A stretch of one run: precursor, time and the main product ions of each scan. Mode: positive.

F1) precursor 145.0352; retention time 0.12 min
56.965 4
84.960 100
97.008 5
102.970 26
120.981 15
121.966 5
122.019 59

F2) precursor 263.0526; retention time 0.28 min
80.948 100
96.922 8
112.896 10
114.893 6
118.086 4
131.082 4
142.948 17
164.930 93
202.887 3
205.069 62
206.072 4
220.897 3
244.896 6
246.135 7
263.052 4

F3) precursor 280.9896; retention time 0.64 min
136.076 3
257.974 34
275.985 100
276.987 6

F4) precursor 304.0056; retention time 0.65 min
86.097 3
216.033 3
257.974 26
275.985 100
276.987 4
293.994 12
299.001 7

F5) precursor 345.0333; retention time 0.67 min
70.066 4
257.974 23
275.985 100
276.988 4
280.990 7
293.996 13
299.000 22

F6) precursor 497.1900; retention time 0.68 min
70.065 10
107.971 4
112.997 4
127.087 6
130.050 17
213.123 16
299.079 6
323.120 6
452.166 8
497.186 100

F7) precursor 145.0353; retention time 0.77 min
56.965 5
84.960 100
86.097 10
97.008 6
98.060 3
102.970 27
120.981 14
121.966 3
122.019 69
128.107 4

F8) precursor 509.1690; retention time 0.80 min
169.911 7
236.906 6
262.874 8
266.080 13
284.093 28
337.119 100
481.376 8

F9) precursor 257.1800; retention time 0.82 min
89.060 100
90.063 9
133.086 61
134.089 8
151.096 4
177.112 9
195.123 4
216.055 3
234.065 4
239.149 47
240.152 10

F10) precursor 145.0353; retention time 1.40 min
56.965 5
84.960 100
97.008 5
102.970 26
120.981 16
121.966 4
122.019 64

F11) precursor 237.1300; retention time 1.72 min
55.935 9
87.044 100
89.060 4
136.075 14
165.055 5
172.953 5
182.081 3
183.912 4
201.923 9
213.923 26

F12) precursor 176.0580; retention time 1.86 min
55.935 32
72.937 6
88.969 19
90.948 7
97.008 10
106.979 5
106.992 18
107.950 9
114.971 8
125.003 45
125.961 19
128.951 96
135.945 35
146.961 100
153.956 39
158.003 9
158.961 13

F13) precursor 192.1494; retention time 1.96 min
59.050 14
60.079 1
116.966 1
133.065 1
192.149 100

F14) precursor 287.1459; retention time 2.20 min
70.065 5
86.097 16
100.075 16
129.102 7
171.149 9
287.146 100

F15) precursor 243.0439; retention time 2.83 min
56.965 6
105.033 13
179.001 10
197.012 100
198.016 3
215.023 44
220.029 6
220.993 9

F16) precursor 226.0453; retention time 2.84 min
84.960 28
99.003 4
105.033 80
122.019 9
143.997 16
162.007 49
203.029 21
208.035 18
226.046 100

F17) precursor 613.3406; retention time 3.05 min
70.065 19
84.081 6
404.080 4
560.283 5
613.341 100

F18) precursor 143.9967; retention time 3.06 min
56.965 9
70.013 5
79.018 41
84.960 100
88.023 30
97.008 4
102.970 27
120.024 6
120.981 15
121.966 4
122.019 36
134.013 4

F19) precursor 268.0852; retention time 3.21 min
73.065 3
89.060 6
117.091 3
171.033 5
189.044 8
209.049 5
227.059 47
245.069 100
246.073 6
263.080 47
264.083 3

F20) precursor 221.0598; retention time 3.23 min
56.965 9
59.050 4
84.959 4
90.977 22
150.092 10
157.017 11
174.986 3
175.028 100
193.038 47

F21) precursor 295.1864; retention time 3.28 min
59.050 4
87.044 3
213.080 19
231.090 100
232.094 7
249.101 58
250.104 3
254.106 3
277.176 3
295.187 36

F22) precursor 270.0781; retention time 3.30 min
90.948 7
165.036 15
211.042 3
229.052 100
247.063 50

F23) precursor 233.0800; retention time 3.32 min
59.933 5
73.963 6
84.960 14
127.123 7
210.951 17
215.127 9
227.997 8
233.078 100

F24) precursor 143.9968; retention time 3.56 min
56.965 13
70.013 10
79.018 89
84.960 100
88.023 69
97.008 5
97.028 3
102.970 27
120.024 8
120.981 16
121.966 7
122.019 42
134.013 3

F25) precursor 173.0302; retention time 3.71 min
81.070 4
90.903 4
95.086 7
99.003 9
107.950 4
122.019 65
125.961 4
130.966 9
131.930 4
132.004 16
148.977 19
149.940 13
150.014 100

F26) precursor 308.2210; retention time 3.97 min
95.086 5
146.037 5
194.201 6
290.211 12
308.220 100

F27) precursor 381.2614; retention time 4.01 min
65.590 2
68.343 2
96.192 2
102.628 1
212.524 2
363.251 11
381.262 100

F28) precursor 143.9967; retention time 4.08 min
56.965 16
70.013 14
79.018 100
84.960 74
88.023 74
97.008 4
97.028 4
102.970 20
120.024 6
120.981 10
121.966 9
122.019 34
134.012 3

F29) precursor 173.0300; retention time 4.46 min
90.903 5
99.003 11
122.019 61
125.961 4
130.967 6
131.930 4
132.004 19
148.977 13
149.941 12
150.014 100

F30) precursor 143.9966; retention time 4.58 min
56.965 14
70.013 11
79.018 100
84.960 42
88.023 69
97.028 4
102.970 11
120.981 6
121.966 6
122.019 20

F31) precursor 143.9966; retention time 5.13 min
56.965 13
70.013 12
79.018 100
81.014 3
84.960 24
88.023 69
97.028 4
102.970 7
120.981 4
121.966 12
122.019 13

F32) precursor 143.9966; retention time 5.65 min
56.965 15
62.929 6
70.013 13
79.018 100
84.960 15
88.023 67
97.028 4
102.970 4
103.955 3
121.966 35
122.019 8

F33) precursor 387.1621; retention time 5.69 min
56.965 10
136.921 6
154.932 21
172.943 82
190.953 77
208.964 4
323.119 23
341.131 100
342.134 8
359.141 10
364.146 4

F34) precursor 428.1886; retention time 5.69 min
56.965 5
136.921 4
154.932 13
172.943 53
190.953 48
305.107 3
323.119 24
341.131 100
342.134 7
359.141 10
364.146 5

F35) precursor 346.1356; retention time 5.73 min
56.965 10
57.070 4
95.049 7
95.085 4
99.044 5
113.060 6
124.908 4
141.054 17
154.932 15
155.070 20
172.943 99
190.953 100
204.992 4
323.120 6
341.131 54

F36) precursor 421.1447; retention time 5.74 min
111.125 3
113.964 13
130.966 23
131.974 100
145.907 3
148.977 51
149.985 76
172.977 7
210.923 8
211.930 5
229.941 42
252.932 4
255.106 4
311.164 4
318.171 15

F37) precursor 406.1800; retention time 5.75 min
113.963 32
115.964 60
116.002 27
117.960 12
131.974 9
133.974 19
134.012 37
154.932 24
172.943 73
190.953 70
213.931 11
213.969 80
231.980 34
323.119 21
341.131 100
342.134 20
364.147 24
382.159 28

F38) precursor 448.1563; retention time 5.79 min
115.964 29
117.959 100
133.974 12
135.970 45
147.011 11
157.991 27
158.961 23
172.943 9
175.042 19
213.930 11
215.927 62
233.937 45
243.105 28
341.132 11
379.110 22
383.158 10
384.114 19
402.124 10

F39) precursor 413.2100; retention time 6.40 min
56.965 29
96.899 4
119.085 21
140.847 5
155.070 5
331.161 5
349.173 45
349.213 7
367.182 100

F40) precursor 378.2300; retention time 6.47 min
57.070 4
156.137 5
184.999 4
243.090 19
261.101 8
310.198 4
311.008 3
319.194 50
334.149 3
337.172 5
337.206 100
338.206 7
355.216 47

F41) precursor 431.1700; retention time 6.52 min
112.967 4
113.964 100
131.974 64
211.931 47
229.942 4
269.156 12
285.150 6
287.137 5
287.166 77
305.176 6
367.127 3
385.135 10
403.144 4

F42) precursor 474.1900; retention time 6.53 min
113.964 18
115.964 100
133.975 40
145.016 12
155.996 21
172.943 18
181.052 23
183.068 20
190.953 21
213.931 49
213.969 21
231.942 34
269.140 16
369.162 28
387.134 32
392.178 18
405.146 36
410.197 15

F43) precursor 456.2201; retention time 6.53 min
56.965 5
136.921 4
154.932 15
172.943 66
190.953 62
208.964 4
333.138 3
351.151 38
352.155 4
369.162 100
370.165 9
387.173 9
392.178 4

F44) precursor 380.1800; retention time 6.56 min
89.060 5
142.938 54
155.070 10
195.122 3
339.157 100
340.161 10

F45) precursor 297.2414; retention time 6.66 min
67.054 47
69.070 39
79.054 25
81.070 86
84.960 25
93.070 35
95.085 100
107.085 29
109.101 49
121.101 59
123.117 35
139.112 31
176.939 26
204.934 27
232.928 75
250.938 64
261.220 29
279.231 98

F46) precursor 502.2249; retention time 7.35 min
115.964 100
116.984 4
131.000 7
133.975 28
145.015 5
155.996 16
156.991 6
159.031 5
181.052 16
195.068 16
197.084 7
209.083 37
211.100 7
213.931 40
231.942 19
397.160 18
415.169 19
433.176 33

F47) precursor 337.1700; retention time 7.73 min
116.984 8
155.002 7
157.016 24
169.016 8
170.995 13
174.990 45
179.037 8
181.052 11
183.032 9
185.011 14
189.005 100
203.021 37
211.026 11
213.042 8
225.042 36
239.058 32
272.866 7
337.167 49

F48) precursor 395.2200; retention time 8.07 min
116.972 29
116.984 21
131.000 15
145.016 18
158.995 25
173.011 45
174.990 52
177.005 31
181.052 15
187.026 14
189.006 53
191.021 16
199.026 14
203.021 17
313.167 27
331.177 100
349.188 64
367.198 16

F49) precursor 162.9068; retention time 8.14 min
105.033 100
117.980 3
121.957 4
122.071 6

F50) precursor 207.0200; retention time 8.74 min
115.964 100
116.972 5
124.087 3
133.975 41
148.087 5
156.991 8
165.113 9
165.991 7
166.098 3
184.002 14

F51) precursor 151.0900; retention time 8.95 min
78.999 7
87.004 15
88.004 100
97.010 71
106.015 5
109.076 5
110.071 5
111.020 27
113.964 4
115.964 19
133.975 13
134.071 3
138.980 10
151.087 12

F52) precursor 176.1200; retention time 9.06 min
66.100 3
94.899 4
116.972 3
134.071 6
135.066 4
135.092 7
135.927 4
136.087 5
136.100 3
148.086 4
153.937 46
171.947 7
176.118 100

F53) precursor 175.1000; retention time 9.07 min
92.904 8
133.076 4
133.930 19
134.071 7
148.087 16
151.940 91
158.072 20
169.951 20
175.098 100

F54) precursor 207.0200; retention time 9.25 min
83.061 3
115.964 100
116.972 4
124.087 8
133.975 37
148.087 11
156.991 7
165.114 31
165.991 4
166.098 15
184.001 16
190.098 4

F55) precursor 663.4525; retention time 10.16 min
57.070 28
327.078 35
355.831 7
383.140 50
439.203 61
495.267 100
496.271 9
507.161 6
546.853 6
546.941 6
551.327 56
552.334 7
607.394 10

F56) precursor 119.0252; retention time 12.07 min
58.066 3
59.073 3
60.045 6
72.937 27
85.007 10
89.964 7
90.948 13
108.958 3
111.968 3
113.964 100

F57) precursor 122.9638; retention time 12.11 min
56.965 30
70.013 17
79.018 100
88.023 39

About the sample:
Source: Homo sapiens
MS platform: Q Exactive
Study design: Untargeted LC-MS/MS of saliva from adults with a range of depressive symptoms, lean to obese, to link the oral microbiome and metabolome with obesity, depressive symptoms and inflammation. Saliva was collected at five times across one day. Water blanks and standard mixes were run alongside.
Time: 10:00 h
Extract: 80% methanol
Material: saliva
Data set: SEED - Saliva Dataset
